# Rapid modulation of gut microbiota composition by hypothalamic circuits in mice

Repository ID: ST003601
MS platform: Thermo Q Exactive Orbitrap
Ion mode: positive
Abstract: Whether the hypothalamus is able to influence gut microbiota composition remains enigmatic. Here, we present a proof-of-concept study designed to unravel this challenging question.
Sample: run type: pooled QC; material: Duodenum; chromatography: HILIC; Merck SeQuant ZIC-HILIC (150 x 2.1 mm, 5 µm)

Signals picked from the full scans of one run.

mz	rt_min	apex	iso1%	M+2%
230.175	6.38	6.4e5	-	-
286.274	6.38	5.0e5	-	-
122.096	6.38	4.8e5	-	-
74.060	6.38	3.2e5	-	-
363.133	6.38	2.7e5	-	-
450.285	6.38	2.5e5	-	-
263.142	6.38	2.4e5	-	-
350.207	6.38	2.0e5	-	-
356.243	6.38	1.4e5	-	-
172.133	6.38	1.3e5	-	-
133.105	6.38	1.1e5	-	-
696.415	6.38	9.4e4	-	-
70.065	6.38	7.7e4	-	-
84.044	6.38	7.6e4	-	-
218.113	6.43	6.0e5	-	-
398.289	6.43	4.4e5	21	-
774.542	6.43	3.4e5	52	-
800.580	6.43	2.0e5	-	-
142.086	6.43	1.9e5	-	-
184.064	6.43	1.8e5	-	-
201.087	6.43	1.8e5	-	-
804.590	6.43	1.3e5	70	-
464.337	6.43	1.2e5	-	-
61.029	6.43	6.9e4	-	-
288.289	6.43	6.2e4	-	-
181.134	6.43	4.4e4	-	-
776.558	6.48	1.6e6	46	29
164.074	6.48	6.7e5	7	-
146.096	6.48	5.8e5	-	-
224.095	6.48	4.5e5	-	-
302.214	6.48	3.5e5	-	-
470.384	6.48	3.1e5	-	-
272.258	6.48	2.4e5	-	-
412.269	6.48	1.7e5	-	-
547.341	6.48	1.0e5	-	-
519.297	6.48	9.2e4	-	-
83.049	6.48	8.5e4	-	-
330.227	6.48	5.8e4	-	-
302.305	6.54	9.5e5	19	-
442.352	6.54	7.7e5	26	-
74.060	6.54	7.6e5	-	-
790.537	6.54	6.3e5	39	-
400.269	6.54	6.2e5	-	-
300.199	6.54	3.7e5	-	-
780.589	6.54	3.1e5	45	-
468.368	6.54	2.4e5	-	-
359.192	6.54	1.7e5	-	-
201.123	6.54	9.3e4	-	-
806.603	6.54	9.1e4	34	-
438.321	6.54	8.4e4	-	-
83.049	6.54	7.5e4	-	-
216.159	6.54	7.1e4	-	-
398.253	6.54	5.2e4	-	-
87.055	6.54	4.1e4	-	-
766.537	6.60	1.6e6	48	-
444.368	6.60	4.1e5	31	-
782.567	6.60	9.1e4	65	-
258.170	6.60	7.8e4	-	-
358.269	6.65	1.1e6	20	-
82.048	6.65	5.1e5	-	-
440.337	6.65	4.8e5	31	-
782.604	6.65	1.5e5	50	-
754.536	6.65	1.1e5	-	-
92.002	6.65	1.1e5	-	-
60.045	6.71	1.2e6	5	-
416.337	6.71	6.3e5	21	-
700.527	6.71	4.1e5	-	-
298.114	6.71	3.6e5	-	-
728.557	6.71	2.2e5	-	-
83.041	6.71	2.0e5	-	-
414.321	6.71	1.6e5	15	-
796.584	6.71	1.5e5	43	-
302.196	6.71	1.1e5	-	-
738.506	6.71	1.0e5	-	-
102.066	6.76	9.5e5	4	-
130.159	6.76	6.9e5	10	-
730.537	6.76	2.9e5	-	-
702.541	6.76	9.3e4	-	-
455.322	6.82	1.9e5	24	-
83.050	6.82	1.2e5	-	-
457.338	6.82	8.8e4	-	-
730.572	6.82	8.7e4	-	-
876.560	6.82	4.2e4	-	-
160.133	6.87	7.9e5	-	-
83.081	6.87	5.7e5	-	-
772.584	6.87	5.3e5	44	-
386.290	6.87	3.1e5	-	-
593.334	6.87	1.3e5	-	-
84.057	6.93	1.4e6	-	-
462.267	6.93	9.7e5	31	-
536.325	6.93	8.1e5	22	-
392.254	6.93	3.0e5	-	-
133.330	6.93	2.5e5	-	-
443.323	6.93	2.2e5	-	-
852.559	6.93	2.2e5	50	-
372.237	6.93	2.1e5	-	-
174.124	6.93	1.9e5	-	-
519.298	6.93	1.9e5	-	-
316.211	6.93	1.8e5	-	-
880.590	6.93	1.6e5	44	-
143.126	6.93	1.2e5	-	-
133.580	6.93	8.4e4	-	-
226.658	6.93	7.4e4	-	-
576.329	6.93	6.7e4	-	-
489.307	6.93	6.7e4	-	-
279.170	6.98	1.1e6	14	-
154.086	6.98	5.5e5	-	-
533.283	6.98	5.0e5	-	-
533.292	6.98	3.0e5	-	-
533.380	6.98	2.0e5	-	-
84.061	6.98	7.3e4	-	-
128.107	7.03	1.4e6	-	-
531.310	7.03	7.8e5	-	-
533.359	7.03	4.0e5	-	-
550.351	7.03	2.1e5	-	-
106.052	7.03	6.5e4	-	-
70.065	7.09	2.7e5	-	-
92.003	7.09	1.2e5	-	-
496.272	7.09	9.1e4	-	-
402.285	7.09	7.3e4	-	-
210.149	7.09	6.7e4	-	-
132.138	7.09	5.9e4	-	-
130.123	7.14	1.3e6	-	-
84.057	7.14	1.2e6	-	-
344.206	7.14	1.0e6	-	-
230.139	7.14	6.4e5	-	-
429.307	7.14	5.4e5	-	-
83.040	7.14	4.8e5	-	-
202.144	7.14	4.1e5	-	-
824.579	7.14	3.9e5	-	-
129.110	7.14	3.5e5	-	-
330.228	7.14	1.8e5	-	-
547.305	7.14	1.7e5	-	-
192.159	7.14	1.4e5	-	-
174.113	7.14	1.3e5	-	-
186.149	7.14	1.2e5	-	-
288.155	7.14	1.1e5	-	-
165.102	7.14	1.1e5	-	-
318.227	7.14	9.9e4	-	-
83.052	7.14	9.6e4	-	-
199.180	7.14	7.0e4	-	-
441.307	7.19	1.6e6	21	-
60.045	7.19	1.2e6	-	-
549.320	7.19	8.4e5	31	-
247.165	7.19	7.7e5	-	-
148.043	7.19	7.6e5	-	-
158.096	7.19	5.0e5	-	-
416.300	7.19	4.5e5	-	-
264.126	7.19	4.2e5	-	-
170.081	7.19	3.8e5	-	-
170.096	7.19	3.5e5	-	-
288.192	7.19	3.0e5	-	-
473.279	7.19	2.0e5	-	-
138.091	7.19	1.9e5	-	-
173.092	7.19	1.5e5	-	-
229.154	7.19	1.4e5	-	-
499.251	7.19	1.3e5	-	-
206.084	7.19	1.1e5	-	-
129.102	7.19	1.1e5	-	-
227.175	7.19	8.0e4	-	-
92.037	7.19	5.3e4	-	-
428.277	7.19	4.5e4	-	-
118.123	7.25	1.2e6	7	-
475.291	7.25	6.8e5	24	-
800.579	7.25	5.8e5	-	-
629.271	7.25	5.3e5	-	-
174.149	7.25	4.8e5	-	-
374.253	7.25	4.7e5	-	-
342.191	7.25	2.1e5	-	-
515.283	7.25	1.6e5	-	-
798.563	7.25	1.6e5	-	-
61.029	7.25	1.6e5	-	-
194.117	7.25	1.5e5	-	-
213.160	7.25	1.5e5	-	-
290.159	7.25	1.0e5	-	-
346.233	7.25	9.5e4	-	-
381.311	7.25	8.4e4	-	-
773.552	7.25	7.8e4	-	-
185.165	7.25	5.6e4	-	-
135.092	7.25	5.6e4	-	-
378.238	7.30	1.5e6	21	-
220.108	7.30	9.0e5	-	-
812.543	7.30	6.7e5	48	13
350.101	7.30	6.1e5	13	-
235.111	7.30	5.7e5	-	-
836.543	7.30	4.6e5	51	20
88.112	7.30	3.8e5	-	-
99.092	7.30	2.2e5	-	-
656.361	7.30	1.9e5	-	-
540.375	7.30	1.3e5	-	-
130.050	7.30	9.9e4	-	-
364.222	7.30	9.3e4	-	-
96.081	7.30	8.6e4	-	-
300.201	7.30	7.0e4	-	-
124.087	7.30	6.2e4	-	-
302.196	7.36	5.7e5	20	-
346.331	7.36	4.7e5	-	-
318.209	7.36	3.6e5	-	-
410.210	7.36	2.1e5	-	-
85.027	7.36	1.5e5	-	-
100.112	7.36	1.2e5	-	-
400.219	7.36	1.1e5	-	-
461.278	7.36	1.0e5	-	-
187.108	7.36	1.0e5	-	-
60.081	7.36	7.2e4	-	-
369.351	7.36	7.1e4	-	-
170.092	7.36	6.2e4	-	-
132.531	7.36	6.1e4	-	-
149.046	7.36	5.9e4	-	-
153.066	7.36	5.4e4	-	-
169.133	7.36	4.3e4	-	-
60.045	7.41	1.2e6	-	-
270.085	7.41	1.1e6	-	-
514.160	7.41	8.7e5	21	-
152.071	7.41	5.3e5	-	-
67.042	7.41	5.1e5	-	-
94.053	7.41	5.1e5	8	-
112.050	7.41	5.1e5	-	-
219.136	7.41	4.2e5	-	-
210.112	7.41	2.7e5	-	-
101.071	7.41	2.1e5	-	-
528.375	7.41	2.0e5	-	-
85.067	7.41	1.6e5	-	-
85.061	7.41	1.2e5	-	-
344.227	7.41	1.1e5	-	-
760.510	7.41	1.0e5	-	-
131.533	7.41	9.9e4	-	-
228.196	7.41	9.7e4	-	-
525.303	7.41	9.1e4	-	-
306.279	7.41	7.5e4	-	-
151.086	7.41	7.3e4	-	-
109.522	7.41	6.3e4	-	-
220.100	7.41	6.3e4	-	-
168.123	7.41	6.3e4	-	-
86.024	7.41	5.2e4	-	-
294.227	7.41	4.9e4	-	-
282.279	7.41	4.9e4	-	-
170.117	7.41	4.8e4	-	-
150.038	7.41	4.7e4	-	-
157.097	7.41	4.0e4	-	-
520.332	7.41	4.0e4	-	-
86.096	7.46	1.4e6	-	-
316.284	7.46	6.4e5	-	-
505.193	7.46	4.7e5	-	-
215.139	7.46	2.0e5	-	-
126.055	7.46	1.5e5	-	-
145.133	7.46	1.4e5	-	-
81.064	7.46	5.6e4	-	-
222.097	7.52	1.3e6	-	-
204.087	7.52	9.4e5	-	-
144.080	7.52	8.7e5	-	-
73.076	7.52	4.9e5	-	-
439.291	7.52	4.4e5	21	-
514.302	7.52	4.0e5	-	-
148.097	7.52	3.4e5	-	-
514.360	7.52	2.5e5	-	-
572.143	7.52	2.4e5	-	-
124.076	7.52	2.4e5	-	-
196.097	7.52	2.2e5	-	-
267.145	7.52	2.1e5	-	-
270.133	7.52	2.0e5	-	-
246.170	7.52	1.4e5	-	-
266.138	7.52	1.3e5	-	-
152.107	7.52	1.3e5	-	-
144.065	7.52	1.1e5	-	-
529.262	7.52	1.1e5	-	-
808.583	7.52	5.2e4	-	-
167.090	7.52	4.9e4	-	-
117.074	7.52	4.1e4	-	-
362.210	7.57	1.4e6	17	-
279.079	7.57	4.8e5	-	-
374.253	7.57	3.2e5	-	-
586.359	7.57	1.6e5	38	-
130.061	7.57	7.9e4	-	-
315.166	7.57	7.2e4	-	-
558.386	7.57	6.8e4	-	-
332.217	7.57	6.5e4	-	-
318.228	7.57	5.3e4	-	-
136.112	7.57	5.3e4	-	-
93.045	7.57	5.0e4	-	-
144.102	7.63	1.5e6	-	-
182.048	7.63	1.0e6	-	-
464.313	7.63	9.4e5	-	-
467.333	7.63	7.4e5	-	-
88.087	7.63	4.1e5	-	-
532.294	7.63	2.2e5	-	-
168.065	7.63	9.4e4	-	-
110.060	7.63	9.1e4	-	-
318.181	7.68	1.3e6	-	-
415.291	7.68	1.1e6	-	-
304.211	7.68	9.4e5	15	-
118.086	7.68	5.6e5	-	-
768.553	7.68	4.8e5	58	-
142.026	7.68	4.6e5	-	-
86.060	7.68	3.1e5	-	-
131.090	7.68	2.9e5	-	-
156.138	7.68	2.1e5	-	-
230.152	7.68	2.0e5	-	-
131.162	7.68	1.8e5	-	-
517.330	7.68	1.4e5	-	-
83.069	7.68	1.2e5	-	-
330.191	7.68	1.2e5	-	-
105.953	7.68	1.1e5	-	-
141.102	7.68	1.0e5	-	-
604.316	7.68	8.3e4	-	-
267.172	7.68	5.8e4	-	-
71.049	7.68	5.4e4	-	-
114.066	7.74	1.6e6	-	-
160.187	7.74	1.0e6	-	-
376.223	7.74	7.2e5	20	-
679.382	7.74	7.2e5	-	-
508.339	7.74	4.9e5	-	-
304.102	7.74	4.0e5	-	-
348.194	7.74	3.8e5	-	-
445.248	7.74	2.1e5	-	-
150.058	7.74	1.8e5	-	-
459.317	7.74	1.7e5	-	-
194.048	7.74	1.3e5	-	-
184.985	7.74	1.1e5	-	-
128.070	7.74	9.9e4	-	-
82.053	7.74	9.0e4	-	-
89.507	7.74	8.1e4	-	-
151.061	7.74	5.9e4	-	-
188.128	7.79	1.3e6	-	-
297.126	7.79	8.1e5	-	-
146.117	7.79	8.0e5	-	-
101.060	7.79	6.2e5	-	-
413.275	7.79	5.9e5	-	-
204.123	7.79	4.8e5	-	-
83.081	7.79	4.4e5	-	-
171.149	7.79	2.9e5	-	-
60.080	7.79	2.5e5	-	-
386.217	7.79	2.5e5	-	-
506.324	7.79	2.1e5	-	-
96.081	7.79	1.9e5	-	-
103.955	7.79	1.8e5	-	-
111.055	7.79	9.6e4	-	-
120.065	7.79	9.5e4	-	-
256.175	7.79	8.3e4	-	-
109.022	7.79	8.2e4	-	-
136.062	7.79	7.8e4	-	-
212.149	7.79	7.3e4	-	-
342.248	7.79	5.6e4	-	-
68.050	7.79	4.9e4	-	-
233.149	7.84	1.3e6	-	-
394.179	7.84	6.4e5	-	-
222.097	7.84	4.4e5	-	-
204.086	7.84	3.6e5	-	-
447.262	7.84	1.8e5	-	-
476.277	7.84	1.7e5	-	-
360.194	7.84	1.5e5	-	-
288.180	7.84	1.4e5	-	-
459.263	7.84	1.2e5	-	-
500.343	7.84	1.1e5	-	-
113.034	7.84	1.0e5	-	-
179.064	7.84	9.7e4	-	-
371.326	7.84	9.7e4	-	-
127.087	7.84	8.4e4	-	-
172.133	7.84	8.4e4	-	-
476.306	7.84	8.3e4	-	-
117.066	7.84	6.5e4	-	-
81.025	7.84	5.8e4	-	-
110.020	7.90	9.4e5	-	-
343.295	7.90	7.3e5	-	-
449.276	7.90	6.4e5	-	-
496.376	7.90	5.2e5	-	-
128.082	7.90	4.5e5	-	-
83.040	7.90	4.4e5	-	-
64.016	7.90	4.0e5	-	-
274.176	7.90	3.4e5	-	-
498.329	7.90	2.6e5	-	-
102.055	7.90	2.4e5	-	-
360.202	7.90	2.2e5	-	-
290.196	7.90	1.5e5	-	-
110.522	7.90	1.4e5	-	-
265.138	7.90	9.4e4	-	-
67.029	7.90	9.4e4	-	-
130.533	7.90	8.4e4	-	-
123.085	7.90	7.4e4	-	-
124.100	7.90	7.3e4	-	-
97.076	7.90	4.7e4	-	-
107.060	7.90	4.5e4	-	-
88.076	7.95	1.5e6	-	-
206.045	7.95	1.1e6	-	-
182.985	7.95	9.7e5	-	-
60.045	7.95	9.6e5	-	-
116.071	7.95	7.8e5	-	-
94.053	7.95	5.5e5	-	-
141.113	7.95	5.2e5	-	-
88.039	7.95	4.4e5	-	-
425.275	7.95	4.3e5	-	-
122.096	7.95	3.8e5	-	-
122.027	7.95	3.7e5	-	-
120.081	7.95	3.7e5	-	-
138.091	7.95	3.7e5	-	-
105.042	7.95	3.6e5	-	-
116.107	7.95	2.3e5	-	-
79.990	7.95	1.7e5	-	-
122.084	7.95	1.7e5	-	-
61.029	7.95	1.7e5	-	-
